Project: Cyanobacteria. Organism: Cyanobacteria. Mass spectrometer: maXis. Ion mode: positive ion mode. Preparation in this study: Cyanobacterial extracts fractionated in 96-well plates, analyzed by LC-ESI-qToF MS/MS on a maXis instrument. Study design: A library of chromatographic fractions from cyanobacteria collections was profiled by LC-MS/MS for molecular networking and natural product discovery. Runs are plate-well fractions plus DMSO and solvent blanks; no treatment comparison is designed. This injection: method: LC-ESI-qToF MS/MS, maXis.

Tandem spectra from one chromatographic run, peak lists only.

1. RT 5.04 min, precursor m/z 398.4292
153.0858:29 168.0971:33 172.1325:36 172.9898:30 179.0895:100 204.0901:31 211.0781:30 242.1425:31 243.0691:29 246.1093:29 265.0843:34 266.1433:30 314.1848:29 318.2267:40 324.2236:30 361.1984:32 363.2127:53 396.2532:40

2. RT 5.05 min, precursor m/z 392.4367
55.0811:58 127.0819:64 134.0936:60 137.0660:77 179.0666:61 196.8920:60 203.0170:61 234.0770:62 253.1448:77 267.1779:63 293.0758:68 309.1791:100 311.0924:79 363.1240:62 364.1230:58 364.2132:58 369.1999:67 373.2290:76

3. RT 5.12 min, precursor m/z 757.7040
182.9884:12 197.0902:12 216.1329:12 262.0731:11 266.1868:13 267.1356:13 277.2359:13 278.1245:11 309.1385:11 360.1264:12 388.2298:14 392.2408:100 393.2386:35 398.2199:11 408.1842:12 413.2422:13 467.2765:12 707.4577:12

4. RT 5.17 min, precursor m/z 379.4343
92.0608:52 136.1172:56 150.0703:61 150.0922:58 155.0765:71 166.0320:61 174.1327:57 187.1162:60 221.1138:56 239.1805:65 240.1095:62 247.0936:60 267.1736:100 306.2160:56 334.1947:63 342.2406:65 347.2247:61 377.2523:89

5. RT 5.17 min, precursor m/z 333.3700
99.8973:28 108.0435:29 134.1051:30 141.0594:29 176.2184:27 179.0027:27 197.0735:29 206.1075:27 207.1687:29 208.1722:29 220.1314:45 225.1171:28 234.1449:100 248.1655:46 257.9733:28 261.1372:30 267.1129:34 318.2344:32

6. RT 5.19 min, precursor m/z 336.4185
71.0439:37 95.0357:43 121.0257:36 124.1118:39 157.0950:59 183.1186:38 192.0999:40 197.0568:36 234.1455:100 235.1483:80 239.8630:41 245.1178:42 248.1686:68 275.2071:45 291.6888:42 318.2379:83 334.2039:62 334.2385:57

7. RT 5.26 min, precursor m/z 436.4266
137.0963:32 210.0741:34 265.1297:33 272.1575:36 295.1857:36 296.0957:35 319.0707:33 322.1683:33 380.2191:35 380.7081:33 396.2493:100 397.2469:61 398.2257:36 399.2277:39 418.2066:50 433.2884:65 434.2115:100 434.7157:37

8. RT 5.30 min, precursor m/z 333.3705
108.0931:18 136.0675:18 139.0531:20 150.0921:18 164.1057:32 165.1091:100 166.1226:19 192.1107:19 194.1124:64 220.1305:52 232.1024:23 258.2896:18 267.1551:31 280.2626:33 281.1123:18 291.2480:23 318.2373:89 331.2025:34

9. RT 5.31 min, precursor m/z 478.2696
168.0316:14 210.0775:12 225.0964:11 256.0842:13 293.6906:13 316.1456:15 381.2211:14 418.2740:12 440.0582:12 442.0391:12 442.2598:14 444.0559:12 475.2984:12 476.0320:100 476.1174:11 476.2102:13 476.2509:18 476.2970:18

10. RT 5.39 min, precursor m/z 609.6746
114.0883:13 126.0385:9 140.1038:8 158.9657:9 161.0547:8 177.1282:9 191.1753:11 219.1754:11 310.1172:10 318.2369:100 359.1842:8 379.2387:23 469.2136:9 493.3213:9 510.3312:9 520.3199:9 521.3154:11 606.3367:9

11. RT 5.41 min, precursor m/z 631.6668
206.1113:8 218.1236:6 237.0317:8 267.1062:7 318.2374:100 319.2406:23 320.2427:9 334.2113:13 336.2497:15 356.2195:10 393.2496:9 404.2419:8 405.1578:7 421.1478:22 542.3049:8 543.2996:10 613.3165:7 629.4259:7

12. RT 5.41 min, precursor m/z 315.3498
137.9315:62 141.1349:92 144.8537:100 149.1307:75 184.0800:66 187.1235:78 191.1356:75 198.1054:63 203.0196:71 207.1026:71 210.0855:75 221.1284:68 240.1031:66 240.1586:80 275.1261:92 282.1874:66 299.1761:65 313.1596:66

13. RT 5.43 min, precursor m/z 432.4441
107.0838:4 179.0850:4 239.1759:5 248.1202:7 356.2245:5 366.2425:7 396.2499:100 397.2524:35 398.2524:4

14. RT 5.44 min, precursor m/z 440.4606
117.0680:70 151.0931:39 189.0820:79 212.1700:42 233.1189:36 255.1174:40 262.1475:41 268.1380:39 269.1098:38 302.1001:39 320.0450:39 342.2460:45 345.1476:38 356.1236:40 364.2225:100 381.1543:42 399.6782:39 420.2024:37

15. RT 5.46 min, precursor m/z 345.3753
105.0674:45 117.0678:44 135.0514:50 145.0996:45 149.0992:51 167.0744:46 185.0559:52 213.1276:85 269.1799:63 272.1541:49 274.1787:100 290.6902:46 311.2361:46 325.6653:65 327.6504:49 338.3979:49 343.0550:51 343.2098:66

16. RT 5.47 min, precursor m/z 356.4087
148.1168:9 171.0481:8 185.1290:9 205.1402:7 225.1468:11 257.0407:8 263.2408:7 279.1541:9 283.1945:8 315.1129:9 320.2551:100 321.2587:24 322.2570:10 324.1625:10 326.2005:8 332.6685:8 354.1102:11 354.3125:10

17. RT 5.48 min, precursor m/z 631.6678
153.0882:9 206.1123:13 211.1033:5 280.2501:5 281.2687:7 318.2393:100 319.2429:16 336.2480:9 402.2255:5 403.2372:7 421.1510:27 422.1522:7 447.2296:6 493.3268:5 514.3093:7 542.3016:21 543.2963:11 629.3784:5

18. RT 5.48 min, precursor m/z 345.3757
66.9423:28 97.0991:26 98.9925:27 120.0535:32 169.0994:30 183.1123:26 198.1083:29 201.1416:29 233.2314:26 257.1876:29 266.1576:28 267.1590:26 271.0097:26 296.2497:31 302.2041:31 343.1843:100 343.2145:42 343.2412:57

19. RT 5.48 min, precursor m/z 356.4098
111.0443:8 133.0954:8 184.0531:9 187.1460:8 209.1465:7 213.9097:8 246.1218:11 261.1885:9 272.0918:7 280.1410:8 281.1978:8 297.1476:8 317.7463:9 320.2552:100 321.2589:46 325.6833:8 329.1649:8 354.1941:8

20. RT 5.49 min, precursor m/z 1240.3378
403.2346:4 631.3491:100 631.4790:4 632.3496:53 633.3514:20 634.3536:6 639.6911:4

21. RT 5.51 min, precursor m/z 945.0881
123.0897:4 220.1088:4 291.7224:4 293.1822:4 535.3174:9 562.3280:4 631.3494:100 631.4792:4 632.1895:4 632.3539:43 632.4997:4 633.3533:19

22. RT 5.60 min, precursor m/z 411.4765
91.0535:26 156.0382:100 157.1004:25 166.1266:24 169.0433:32 183.0717:27 189.1683:25 213.1245:24 240.1311:97 253.1097:24 255.1193:40 270.1553:30 281.1319:30 338.1489:24 341.2678:41 354.2299:38 393.2605:27 394.2558:30

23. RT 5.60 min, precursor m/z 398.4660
117.0701:36 161.1370:52 178.1702:35 214.0580:36 230.1089:40 281.1388:37 282.1248:34 295.1580:36 302.0897:35 318.1916:41 319.2265:56 323.1565:37 329.1913:35 335.1808:35 341.2404:46 364.2267:39 368.7600:40 396.2177:100

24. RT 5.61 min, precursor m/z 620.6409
141.0947:33 155.0688:28 189.0886:27 288.1575:34 294.1777:28 301.1742:100 355.1602:81 356.1592:33 357.1728:28 364.1702:28 390.2316:44 421.1369:27 441.2140:27 489.8391:27 498.2184:52 550.2903:31 559.7357:28 618.3270:34

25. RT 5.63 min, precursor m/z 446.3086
98.0563:17 134.1016:18 153.0585:19 175.0422:20 189.1163:16 209.1090:17 270.1619:18 276.1403:19 306.0834:20 327.6555:17 366.2768:20 369.1766:16 372.1306:42 395.2038:17 408.1055:57 410.1043:33 411.1009:20 444.0841:100

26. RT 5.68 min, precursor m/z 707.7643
249.1180:25 423.2097:25 445.2630:35 446.1777:26 486.2448:31 495.2353:25 504.2531:79 521.2778:37 522.2816:43 539.3342:52 561.3092:68 562.3146:41 579.3273:35 619.3493:47 620.3277:31 621.3242:35 621.3715:29 689.3939:100

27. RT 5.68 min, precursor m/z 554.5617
189.1086:10 207.0735:27 225.0797:14 251.0973:10 282.0871:11 293.1465:57 294.1492:47 307.1235:100 308.1261:32 311.1518:12 323.1189:34 365.2047:14 366.2006:16 393.1992:48 394.2017:37 468.2135:12 504.2693:11 527.2662:11

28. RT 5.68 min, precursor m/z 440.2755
107.0489:54 109.1029:46 131.0875:100 157.1015:80 168.0943:50 179.0904:50 237.0911:51 279.1673:46 280.1755:46 291.0600:48 310.6746:46 339.1632:58 358.1617:63 364.2338:79 398.2118:48 406.1684:53 435.2216:59 435.4084:47

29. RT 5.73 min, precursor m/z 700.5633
169.0476:7 177.0910:8 210.0682:9 258.0932:13 281.1356:15 442.0470:8 556.2863:9 574.2945:14 575.2940:8 618.2834:8 619.2878:11 636.2111:38 637.2141:14 638.2058:33 639.2225:10 655.2202:11 681.4016:8 698.2158:100

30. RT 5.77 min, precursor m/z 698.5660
166.0816:16 197.0752:44 218.1022:28 258.0961:18 349.1935:28 367.2495:16 401.1967:15 513.2836:21 574.2961:32 575.2929:22 594.2257:16 618.2889:31 619.2956:17 636.2148:96 637.2205:23 638.2152:100 639.2141:53 656.2101:24

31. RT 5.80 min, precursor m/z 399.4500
101.0980:9 137.0962:9 141.0405:9 145.0991:19 152.9356:9 188.9961:9 190.0342:10 199.0717:80 201.1332:9 225.0830:9 239.1730:14 284.8813:8 299.1588:100 300.1620:21 324.1375:10 352.2146:9 362.1890:9 397.2337:14

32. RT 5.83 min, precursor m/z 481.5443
109.0988:37 129.0318:40 147.0051:41 162.9462:100 168.0970:36 173.1128:38 180.9700:39 188.0781:41 215.1366:46 221.0546:38 240.0817:37 277.8094:39 281.1728:52 283.1310:39 309.2211:44 337.1049:52 345.2136:81 402.2324:39

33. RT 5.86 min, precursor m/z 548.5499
142.0871:16 205.1172:29 270.1396:17 277.1006:23 281.1685:100 289.1736:47 290.1830:25 293.2028:41 319.1476:18 350.1680:16 378.2511:16 472.2626:22 516.2468:72 517.2557:33 518.2496:16 519.2364:17 529.2682:16 546.3123:16

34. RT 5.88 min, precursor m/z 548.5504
178.0593:22 215.0992:15 281.1700:100 282.1757:23 289.1754:38 289.9249:16 291.1876:17 293.2045:32 319.1511:26 323.1647:15 343.1371:20 380.1966:16 416.7358:15 472.2524:20 516.2502:85 517.2540:43 518.2518:49 519.2469:16

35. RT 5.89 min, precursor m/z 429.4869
133.0252:17 133.1016:10 145.0600:11 162.0920:19 223.1666:10 272.1229:24 273.1261:14 276.1614:12 278.1663:12 281.1681:10 290.1722:100 291.1761:19 292.1776:13 301.1375:11 331.1392:10 349.2376:11 372.1963:13 397.2439:14

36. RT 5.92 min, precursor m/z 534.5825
168.0971:7 203.9877:5 235.1063:17 249.1161:7 250.1337:5 281.1703:100 307.1594:32 322.1311:5 325.1669:6 335.1553:62 336.1577:13 379.2178:5 386.6595:5 407.2143:16 408.2172:6 462.2194:5 462.2579:6 532.2927:7

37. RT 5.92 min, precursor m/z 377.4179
107.0531:23 119.0853:22 135.0769:28 171.1159:30 200.1496:19 220.1385:19 228.0914:22 252.1770:18 255.1082:21 262.1349:20 281.1716:100 282.1208:18 291.1588:19 293.2115:32 294.2087:20 309.1932:20 368.1913:35 375.8977:18

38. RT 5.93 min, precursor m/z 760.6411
164.0739:9 171.1185:10 177.0938:8 222.0705:12 429.2702:100 430.2745:33 568.2086:9 627.2220:16 635.1150:9 650.2321:11 680.2648:9 706.2807:11 707.2868:8 718.2049:9 724.2785:56 725.2851:26 726.2869:27 727.2779:21

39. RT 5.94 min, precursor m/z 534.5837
205.9903:8 221.1232:6 235.1051:25 236.0905:5 251.1004:7 281.1711:45 307.1606:41 308.1654:7 321.1816:6 325.1670:12 335.1551:100 336.1590:29 388.2044:5 407.2140:22 408.2121:9 462.2591:13 463.2556:8 532.3088:10

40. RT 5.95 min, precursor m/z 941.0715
129.0136:4 168.1150:5 429.2704:100 430.2723:23 431.2712:4 534.3112:64 535.3171:19 536.3154:7

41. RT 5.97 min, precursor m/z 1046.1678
111.0757:7 210.0855:4 300.1528:4 315.1588:5 449.9980:4 464.2146:6 534.3137:100 535.3164:56 536.3210:11 537.3140:5 571.2166:4 624.7770:4 684.3004:5 1008.6368:4

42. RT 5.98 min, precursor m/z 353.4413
143.0823:17 160.1269:17 171.0195:17 175.8645:17 179.0798:23 236.0537:20 264.2393:20 265.2526:17 268.1837:18 272.9522:17 275.1162:17 280.2655:17 287.1222:20 306.2087:26 317.2046:18 320.2568:100 350.2343:24 351.2435:19

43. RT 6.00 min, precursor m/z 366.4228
71.9186:17 119.0853:34 127.0280:20 131.0830:18 155.0270:19 173.1310:17 235.1113:23 265.1328:19 265.1762:100 275.1130:19 294.0277:21 300.7875:22 309.2174:21 327.1418:35 327.2243:17 329.1684:19 344.0840:18 364.2597:27

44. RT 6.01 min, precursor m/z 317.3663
97.1001:67 105.0674:64 125.1312:68 161.1306:75 185.1019:68 187.1432:64 199.2047:67 203.1359:69 229.0779:88 249.1400:59 263.2537:63 283.1174:57 291.1687:60 297.1818:100 299.2159:69 309.1579:84 315.1891:97 315.2262:97

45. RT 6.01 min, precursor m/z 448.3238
241.0784:8 282.1172:7 319.0492:8 327.6575:7 352.1108:11 365.1466:11 368.1223:10 386.1976:6 400.6933:7 410.1234:68 410.1703:10 411.1246:10 411.1812:7 412.1202:45 413.1248:7 445.2914:9 446.1014:100 446.2521:11

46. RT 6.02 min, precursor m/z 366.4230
95.0552:31 129.0679:34 133.8723:32 177.0062:33 191.0971:32 192.9997:36 196.0885:36 198.0578:41 213.0578:39 235.1436:32 237.1003:36 301.1982:32 315.2294:37 327.1495:45 327.1860:31 331.1905:35 343.1102:33 364.2487:100

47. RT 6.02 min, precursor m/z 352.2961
112.0445:74 154.0769:68 191.0641:69 192.1575:70 222.0851:66 241.1896:69 274.1797:66 276.1436:62 280.2621:66 282.1741:100 283.1864:65 297.0583:65 305.2103:64 309.1894:64 312.8388:76 319.1573:68 320.2531:100 321.1424:65

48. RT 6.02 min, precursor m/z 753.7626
186.1556:23 226.9477:19 295.1217:22 365.1429:25 368.1642:35 373.2057:21 390.6642:19 409.2076:41 410.2112:20 421.2297:44 424.1167:33 556.2071:22 639.2762:24 654.3162:100 655.2717:24 655.3133:61 656.3351:24 751.4448:39

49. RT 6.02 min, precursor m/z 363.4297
65.9529:53 131.0853:56 156.0864:48 164.0762:45 167.0615:51 190.9871:45 192.9969:91 207.0964:77 265.1750:100 267.0520:48 272.1770:56 281.1731:78 302.6780:52 320.0641:52 321.3456:46 340.8730:48 343.6559:49 361.1794:47

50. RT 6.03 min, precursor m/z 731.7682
189.1273:28 200.1032:36 218.1132:100 228.0982:68 244.1675:99 246.1108:70 316.1716:36 343.1589:58 417.2466:39 442.2314:32 446.1053:30 460.2423:66 461.2451:28 499.7044:28 562.2862:39 578.7910:36 635.7364:26 703.4226:33

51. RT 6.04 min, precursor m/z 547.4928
166.9955:12 205.1195:100 206.1257:17 229.1191:7 245.1126:29 246.1161:10 321.1760:34 325.0891:7 349.1730:34 359.1816:32 421.2249:14 446.1014:7 448.0892:9 476.2707:6 511.2397:10 516.2545:13 533.2759:7 545.3203:6

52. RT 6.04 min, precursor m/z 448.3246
291.1069:5 410.1229:53 411.1258:13 412.1205:47 413.1287:11 414.1175:9 446.1016:100 446.2451:5

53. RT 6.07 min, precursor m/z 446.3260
125.1024:12 148.9901:11 205.1200:18 243.0755:11 319.1740:12 344.9191:13 357.2403:17 365.2272:17 375.2308:11 403.2262:14 410.1247:100 411.1252:35 412.1232:75 413.1309:13 414.1883:11 443.0444:16 443.2999:12 444.0668:15

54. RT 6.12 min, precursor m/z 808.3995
545.3230:50 545.8221:30 546.3264:8 548.3303:100 549.3316:28 550.3320:7

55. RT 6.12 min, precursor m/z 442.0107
100.1102:24 191.1386:22 210.1473:100 225.1261:24 244.0536:38 255.1010:32 257.1909:23 273.1079:51 282.7931:24 283.0887:32 337.1453:27 338.1408:34 355.1508:85 356.1483:29 373.1626:35 377.1681:26 403.7482:30 440.0539:25

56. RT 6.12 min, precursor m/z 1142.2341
548.3311:100 549.3328:29 550.3334:6 570.3116:7 616.3176:29 617.3229:17 620.3316:14 1073.6725:11 1074.6721:4

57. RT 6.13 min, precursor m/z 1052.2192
210.1459:4 228.1571:24 299.2297:6 328.2102:7 399.2823:14 426.2982:5 498.3552:9 526.3476:100 527.3512:34 528.3502:8 548.3287:11

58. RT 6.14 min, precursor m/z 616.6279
249.1190:6 321.1791:6 349.1706:14 421.2290:14 422.2311:4 476.2719:9 477.2715:4 548.3290:100 549.3323:38 550.3339:8 551.3378:5 570.3093:8

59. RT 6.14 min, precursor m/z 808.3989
545.3225:14 545.8216:6 548.3296:100 549.3337:40 550.3353:8

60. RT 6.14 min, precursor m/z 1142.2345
154.1216:6 281.1526:6 282.0349:5 430.2181:6 520.2793:6 526.3438:5 548.3297:100 549.3335:40 550.3336:19 570.3178:13 596.1141:5 616.3157:29 617.3226:10 620.3314:43 621.3330:18 768.8010:5 1073.6749:14 1074.6859:18
